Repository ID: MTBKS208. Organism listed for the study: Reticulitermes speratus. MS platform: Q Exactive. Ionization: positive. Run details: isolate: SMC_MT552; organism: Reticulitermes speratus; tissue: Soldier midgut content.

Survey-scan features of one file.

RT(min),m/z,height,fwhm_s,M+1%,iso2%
37.84,660.558,3.0e4,10,-,-
37.84,633.582,2.7e4,13,-,-
37.84,304.272,2.5e4,19,-,-
37.84,251.164,2.4e4,73,-,-
37.88,879.647,6.4e4,11,66,-
37.88,574.556,3.7e4,11,58,-
37.88,901.630,2.5e4,8,-,-
37.88,756.590,2.4e4,11,-,-
37.94,714.588,7.8e4,11,31,-
37.94,919.681,4.0e4,9,75,-
37.94,735.517,2.7e4,11,-,-
37.94,627.539,2.4e4,10,-,-
37.94,333.974,2.3e4,47,-,-
37.97,629.512,8.3e4,15,-,-
37.97,935.653,6.0e4,9,73,-
37.97,304.266,5.9e4,30,-,-
37.97,335.222,2.4e4,99,-,-
37.97,733.538,2.2e4,33,-,-
38.00,304.896,1.0e5,411,-,-
38.00,323.957,2.7e4,41,-,-
38.00,806.650,2.4e4,8,-,-
38.02,796.620,4.6e4,10,35,-
38.05,648.557,7.0e4,8,37,-
38.05,560.471,6.3e4,8,-,-
38.05,610.577,5.1e4,14,-,-
38.05,600.520,2.7e4,13,-,-
38.05,771.654,2.7e4,37,-,-
38.05,648.532,2.5e4,10,-,-
38.05,653.512,2.4e4,6,-,-
38.07,744.587,6.4e4,25,-,-
38.07,669.486,5.1e4,10,-,-
38.07,395.071,2.5e4,34,-,-
38.07,249.206,2.3e4,103,-,-
38.07,784.490,2.1e4,57,-,-
38.10,304.234,4.3e4,37,-,-
38.10,573.443,2.9e4,7,-,-
38.10,348.922,2.8e4,138,-,-
38.10,350.893,2.5e4,60,-,-
38.13,712.609,5.5e4,35,53,-
38.13,242.925,4.8e4,286,-,-
38.13,330.977,2.3e4,67,-,-
38.17,630.520,5.5e4,18,57,-
38.17,782.569,5.4e4,8,-,-
38.17,770.650,5.4e4,31,-,-
38.17,614.548,5.4e4,10,-,-
38.17,798.542,3.2e4,12,-,-
38.17,745.592,2.9e4,11,-,-
38.17,775.607,2.2e4,23,-,-
38.21,728.605,2.4e4,45,-,-
38.24,647.465,9.2e4,10,-,-
38.24,607.470,5.3e4,12,-,-
38.24,295.956,4.9e4,124,-,-
38.24,806.487,4.0e4,11,-,-
38.24,631.492,3.8e4,8,-,-
38.24,898.729,3.8e4,10,-,-
38.24,667.528,3.5e4,10,-,-
38.24,852.484,2.6e4,8,-,-
38.27,774.540,1.0e5,10,53,-
38.27,629.512,8.5e4,11,-,-
38.27,814.527,6.1e4,10,-,-
38.27,733.585,4.0e4,10,-,-
38.27,836.508,3.3e4,10,-,-
38.33,743.580,7.7e4,25,-,-
38.33,893.663,4.5e4,15,50,-
38.33,910.691,3.8e4,13,-,-
38.33,819.612,3.0e4,23,-,-
38.33,304.303,2.7e4,74,-,-
38.36,252.882,4.1e4,165,-,-
38.36,824.655,3.1e4,15,-,-
38.36,798.682,3.0e4,29,-,-
38.36,279.184,2.2e4,73,-,-
38.40,530.515,3.4e4,13,-,-
38.40,912.707,3.2e4,11,-,-
38.42,671.502,2.5e4,13,-,-
38.42,512.330,2.3e4,42,-,-
38.45,507.475,1.2e5,9,45,-
38.45,502.520,1.2e5,9,40,-
38.45,523.449,1.2e5,9,29,-
38.45,790.630,7.2e4,15,43,-
38.45,787.670,2.6e4,40,-,-
38.49,770.547,9.9e4,11,52,21
38.49,485.493,5.3e4,9,-,-
38.49,792.528,3.8e4,15,-,-
38.49,742.620,3.7e4,17,-,-
38.49,388.857,3.0e4,280,-,-
38.49,776.554,3.0e4,7,-,-
38.52,591.497,8.9e4,13,36,-
38.52,659.598,8.6e4,12,34,-
38.52,780.590,4.8e4,10,50,-
38.52,715.564,2.8e4,8,-,-
38.52,997.311,2.6e4,8,-,-
38.52,551.503,2.3e4,12,-,-
38.52,699.591,2.2e4,7,-,-
38.55,694.635,5.0e4,10,-,-
38.55,664.552,4.9e4,9,48,-
38.58,769.596,4.8e4,28,50,-
38.58,679.432,4.7e4,13,41,-
38.58,800.653,4.0e4,15,-,-
38.58,233.093,2.7e4,199,-,-
38.58,842.672,2.3e4,10,-,-
38.61,659.407,2.3e4,9,-,-
38.61,838.630,2.3e4,15,-,-
38.65,785.569,1.1e5,28,64,20
38.65,723.496,8.0e4,10,59,-
38.65,893.664,4.5e4,11,-,-
38.65,294.867,2.9e4,85,-,-
38.65,683.501,2.6e4,11,-,-
38.68,633.540,2.9e4,10,-,-
38.68,665.492,2.9e4,10,-,-
38.68,726.625,2.8e4,31,-,-
38.68,290.913,2.7e4,116,-,-
38.68,624.593,2.7e4,15,-,-
38.68,722.594,2.4e4,25,-,-
38.71,679.482,9.4e4,11,56,-
38.71,595.530,8.2e4,10,-,-
38.71,701.474,7.5e4,11,42,-
38.71,657.508,7.2e4,8,-,-
38.71,685.500,6.0e4,10,-,-
38.71,756.635,5.9e4,23,62,-
38.71,236.908,4.9e4,372,-,-
38.71,778.573,4.8e4,11,69,-
38.71,677.493,4.2e4,11,-,-
38.71,747.470,3.4e4,10,-,-
38.71,349.997,3.3e4,44,-,-
38.71,794.546,3.1e4,13,-,-
38.71,372.883,3.0e4,166,-,-
38.71,626.572,3.0e4,8,-,-
38.71,650.572,2.9e4,33,-,-
38.71,828.648,2.7e4,16,58,-
38.71,717.447,2.6e4,10,-,-
38.71,676.298,2.3e4,60,-,-
38.74,658.511,5.0e4,44,-,-
38.74,694.448,4.2e4,8,-,-
38.74,845.625,2.3e4,21,-,-
38.74,345.939,2.2e4,84,-,-
38.77,744.590,4.5e4,10,50,-
38.77,736.609,2.9e4,22,-,-
38.77,319.872,2.2e4,11,-,-
38.81,804.586,3.4e4,22,78,-
38.84,640.552,7.2e4,12,55,-
38.84,258.899,4.4e4,428,-,-
38.84,813.590,4.2e4,18,-,-
38.84,318.153,2.7e4,42,-,-
38.88,564.572,5.2e4,10,-,-
38.88,750.625,3.0e4,20,-,-
38.88,843.612,3.0e4,25,-,-
38.88,285.154,2.8e4,24,-,-
38.88,364.986,2.8e4,77,-,-
38.88,239.200,2.6e4,18,-,-
38.88,320.207,2.4e4,81,-,-
38.91,727.489,1.3e5,10,51,-
38.91,621.545,1.2e5,10,39,-
38.91,773.569,7.2e4,22,56,-
38.91,703.509,6.5e4,10,-,-
38.91,822.683,6.5e4,27,53,-
38.91,773.486,5.4e4,12,-,-
38.91,717.460,5.4e4,8,68,-
38.91,720.464,4.6e4,10,-,-
38.91,684.527,4.5e4,8,-,-
38.91,743.462,4.4e4,12,-,-
38.91,316.002,4.3e4,79,-,-
38.91,682.579,3.8e4,12,-,-
38.91,646.577,3.4e4,10,-,-
38.91,254.881,3.2e4,42,-,-
38.91,249.155,2.9e4,250,-,-
38.91,388.342,2.9e4,141,-,-
38.91,784.665,2.9e4,29,-,-
38.91,340.063,2.7e4,102,-,-
38.91,565.363,2.4e4,51,-,-
38.94,711.515,9.9e4,10,27,-
38.94,734.515,5.8e4,10,-,-
38.94,616.564,4.9e4,10,-,-
38.94,696.438,4.3e4,31,-,-
38.94,652.588,4.2e4,12,-,-
38.94,357.236,3.7e4,27,-,-
38.94,446.291,3.5e4,35,-,-
38.94,392.994,3.0e4,52,-,-
38.94,252.124,2.6e4,144,-,-
38.94,369.125,2.4e4,164,-,-
38.94,691.510,2.3e4,10,-,-
38.94,227.128,2.1e4,10,-,-
38.97,795.612,8.2e4,20,51,-
38.97,780.589,6.7e4,14,45,-
38.97,490.318,4.5e4,31,-,-
38.97,850.714,4.3e4,18,69,-
38.97,871.643,4.1e4,22,-,-
38.97,872.543,3.7e4,139,-,-
38.97,254.212,3.0e4,52,-,-
38.97,855.668,2.5e4,26,-,-
39.00,457.272,1.2e5,10,-,-
39.00,740.465,3.4e4,143,-,-
39.00,760.584,2.5e4,14,-,-
39.00,447.347,2.4e4,28,-,-
39.04,770.651,6.2e4,10,52,-
39.04,803.580,5.4e4,12,-,-
39.04,574.486,5.3e4,8,-,-
39.04,907.680,3.2e4,10,-,-
39.04,266.938,3.0e4,26,-,-
39.04,305.216,2.3e4,56,-,-
39.10,590.588,1.1e5,14,51,-
39.10,600.556,5.8e4,16,44,-
39.10,621.486,5.6e4,12,39,-
39.10,605.512,2.6e4,19,-,-
39.10,304.304,2.5e4,139,-,-
39.14,744.590,3.0e4,17,-,-
39.14,627.533,2.8e4,8,-,-
39.17,622.577,8.2e4,10,52,-
39.20,662.505,6.8e4,13,-,-
39.20,341.305,6.1e4,11,-,-
39.20,796.666,5.4e4,11,64,-
39.20,738.625,4.4e4,28,-,-
39.20,337.273,3.7e4,17,-,-
39.20,817.596,3.7e4,15,57,-
39.20,829.595,3.4e4,27,-,-
39.20,830.600,3.3e4,19,-,-
39.20,306.264,2.3e4,26,-,-
39.20,813.622,2.2e4,15,-,-
39.23,858.623,4.1e4,44,60,-
39.26,664.588,1.2e5,11,48,-
39.26,685.517,7.4e4,13,49,-
39.26,669.543,2.9e4,7,-,-
39.32,513.843,5.0e4,13,-,-
39.32,854.666,2.6e4,16,-,-
39.32,326.181,2.2e4,33,-,-
39.37,666.567,5.0e4,12,38,-
39.37,785.570,4.3e4,21,-,-
39.37,746.607,2.9e4,15,-,-
39.43,600.557,2.6e4,6,-,-
39.45,799.586,3.2e4,28,-,-
39.45,255.232,2.3e4,52,-,-
39.50,620.562,1.2e5,12,51,-
39.50,641.491,3.0e4,6,-,-
39.50,279.184,2.4e4,26,-,-
39.50,638.609,2.2e4,10,-,-
39.53,661.614,8.7e4,9,54,-
39.53,304.234,4.2e4,39,-,-
39.53,717.580,3.2e4,10,-,-
39.53,696.651,3.1e4,12,-,-
39.53,701.605,2.3e4,7,-,-
39.56,338.842,2.3e4,137,-,-
39.59,304.272,2.3e4,22,-,-
39.59,304.310,2.2e4,22,-,-
39.63,285.969,5.2e4,48,-,-
39.63,779.660,3.3e4,40,-,-
39.66,631.554,4.4e4,11,-,-
39.66,386.254,2.3e4,72,-,-
39.66,842.628,2.2e4,26,-,-
39.69,896.714,1.2e5,13,90,-
39.69,653.592,4.3e4,21,-,-
39.69,917.643,3.4e4,9,-,-
39.69,328.285,2.2e4,74,-,-
39.72,736.646,8.6e4,9,59,-
39.72,808.622,6.1e4,11,-,-
39.72,778.656,5.9e4,42,-,-
39.72,673.517,4.7e4,21,56,-
39.78,571.905,7.9e4,9,-,-
39.78,378.978,4.0e4,9,-,-
39.78,339.345,2.7e4,30,-,-
39.78,657.543,2.5e4,17,-,-
39.78,784.491,2.2e4,50,-,-
39.81,685.517,6.9e4,9,42,-
39.81,803.637,5.6e4,26,-,-
39.81,761.569,5.0e4,24,-,-
39.81,934.346,2.3e4,9,-,-
39.84,664.588,8.3e4,15,48,-
39.84,819.612,8.2e4,32,-,-
39.84,309.204,7.2e4,743,-,-
39.84,649.481,3.2e4,9,-,-
39.87,628.551,1.3e5,11,43,-
39.87,304.263,4.5e4,67,-,-
39.87,537.536,2.6e4,100,-,-
39.87,446.291,2.5e4,86,-,-
39.87,346.026,2.4e4,19,-,-
39.87,681.253,2.2e4,13,-,-
39.90,666.567,7.6e4,25,56,-
39.90,228.979,3.9e4,293,-,-
39.90,804.641,3.5e4,22,-,-
39.90,596.458,3.4e4,8,-,-
39.90,305.242,3.0e4,13,-,-
39.90,311.110,2.9e4,34,-,-
39.90,357.246,2.9e4,7,-,-
39.90,366.866,2.9e4,58,-,-
39.93,602.517,9.2e4,11,47,-
39.93,846.631,7.5e4,26,-,-
39.93,758.606,6.2e4,9,-,-
39.93,784.666,4.8e4,23,48,-
39.93,808.703,4.7e4,19,-,-
39.93,242.035,4.1e4,276,-,-
39.93,635.502,3.0e4,10,-,-
39.93,273.062,3.0e4,102,-,-
39.93,432.280,2.8e4,71,-,-
39.93,372.101,2.5e4,19,-,-
39.93,229.143,2.4e4,32,-,-
39.93,334.882,2.3e4,202,-,-
39.93,568.567,2.3e4,9,-,-
39.93,791.562,2.3e4,21,-,-
39.93,615.487,2.2e4,34,-,-
39.97,831.668,7.8e4,15,34,-
39.97,288.922,6.0e4,248,-,-
39.97,820.615,5.6e4,28,38,-
39.97,322.868,4.0e4,58,-,-
39.97,809.626,3.0e4,24,-,-
39.97,302.934,2.8e4,183,-,-
39.97,336.008,2.4e4,131,-,-
39.97,238.907,2.3e4,85,-,-
40.00,829.654,5.6e4,25,60,-
40.00,805.596,4.1e4,17,-,-
40.00,379.249,3.7e4,30,-,-
40.00,355.284,3.6e4,15,-,-
40.00,555.354,3.2e4,11,-,-
40.00,361.913,3.2e4,174,-,-
40.00,304.308,2.4e4,15,-,-
40.03,320.870,8.0e4,397,-,-
40.03,241.204,4.8e4,15,-,-
40.03,327.904,3.8e4,198,-,-
40.03,241.122,2.4e4,71,-,-
40.06,652.588,7.7e4,13,-,-
40.06,304.230,6.2e4,309,-,-
40.06,620.577,5.3e4,10,58,-
40.06,493.389,4.8e4,21,-,-
40.06,467.373,3.4e4,20,-,-
40.06,820.702,2.7e4,19,-,-
40.06,577.519,2.4e4,8,-,-
40.06,306.886,2.2e4,43,-,-
40.06,328.285,2.1e4,17,-,-
40.09,810.682,4.4e4,27,59,-
40.09,687.496,4.0e4,21,-,-
40.12,857.685,8.7e4,15,45,-
40.16,760.621,4.8e4,12,-,-
40.16,662.521,4.8e4,10,-,-
40.16,1004.763,2.8e4,21,-,-
40.19,704.583,1.0e5,10,39,-
40.19,708.615,4.9e4,8,-,-
40.19,414.270,4.7e4,84,-,-
40.19,834.719,3.9e4,19,82,-
40.19,831.611,3.8e4,21,-,-
40.19,725.512,3.8e4,8,60,-
40.19,381.300,3.5e4,8,-,-
40.19,603.534,2.7e4,12,-,-
40.22,310.841,3.0e4,118,-,-
40.22,786.600,2.3e4,13,-,-
40.25,619.527,5.6e4,13,42,-
40.25,646.577,3.1e4,7,-,-
40.25,667.507,2.8e4,9,-,-
40.29,635.502,1.2e5,11,41,-
40.29,754.656,3.1e4,19,68,-
40.29,274.873,3.1e4,288,-,-
40.32,262.069,2.2e4,17,-,-
40.37,345.018,2.1e4,97,-,-
40.41,834.578,2.5e4,14,-,-
40.41,819.607,2.3e4,11,-,-
40.44,339.289,7.1e4,11,-,-
40.44,341.305,6.5e4,11,-,-
40.44,668.617,4.5e4,9,-,-
40.44,707.514,4.0e4,9,-,-
40.44,729.505,3.8e4,11,-,-
40.44,706.599,3.3e4,12,-,-
40.44,818.688,2.6e4,23,-,-
40.44,788.545,2.4e4,30,-,-
40.44,318.153,2.3e4,143,-,-
40.44,705.524,2.3e4,7,-,-
40.44,713.531,2.3e4,7,-,-
40.47,605.550,1.3e5,11,48,-
40.47,666.604,1.1e5,12,43,-
40.47,780.672,1.1e5,21,53,21
40.47,304.308,2.9e4,15,-,-
40.47,320.207,2.3e4,54,-,-
40.47,692.655,2.2e4,11,-,-
40.50,643.506,8.2e4,10,41,-
40.50,687.533,6.1e4,10,42,-
40.50,801.601,5.7e4,19,54,-
40.50,671.558,3.7e4,10,-,-
40.50,1057.797,2.7e4,14,-,-
40.50,411.251,2.5e4,48,-,-
40.50,602.518,2.2e4,10,-,-
40.53,648.593,1.2e5,10,41,-
40.53,669.523,7.8e4,10,51,-
40.53,622.578,6.5e4,10,-,-
40.53,653.548,3.5e4,8,-,-
40.55,668.583,6.8e4,11,53,-
40.55,1056.794,2.6e4,16,-,-
40.55,689.511,2.6e4,10,-,-
40.57,622.613,2.3e4,6,-,-
40.60,784.622,5.1e4,11,62,-
40.60,898.728,2.2e4,10,-,-
40.60,408.051,2.2e4,26,-,-
40.63,684.651,3.0e4,15,-,-
40.66,304.266,6.9e4,170,-,-
40.68,304.263,3.7e4,18,-,-
40.74,513.843,1.2e5,7,-,-
40.74,571.905,1.1e5,7,-,-
40.74,629.548,9.7e4,9,55,-
40.74,555.854,8.1e4,7,-,-
40.74,738.662,4.6e4,11,50,-
40.74,237.148,2.4e4,124,-,-
40.77,607.566,9.7e4,9,41,-
40.77,589.555,3.3e4,7,-,-
40.77,656.583,3.1e4,18,-,-
40.80,258.243,2.1e4,106,-,-
40.83,457.271,7.1e4,7,-,-
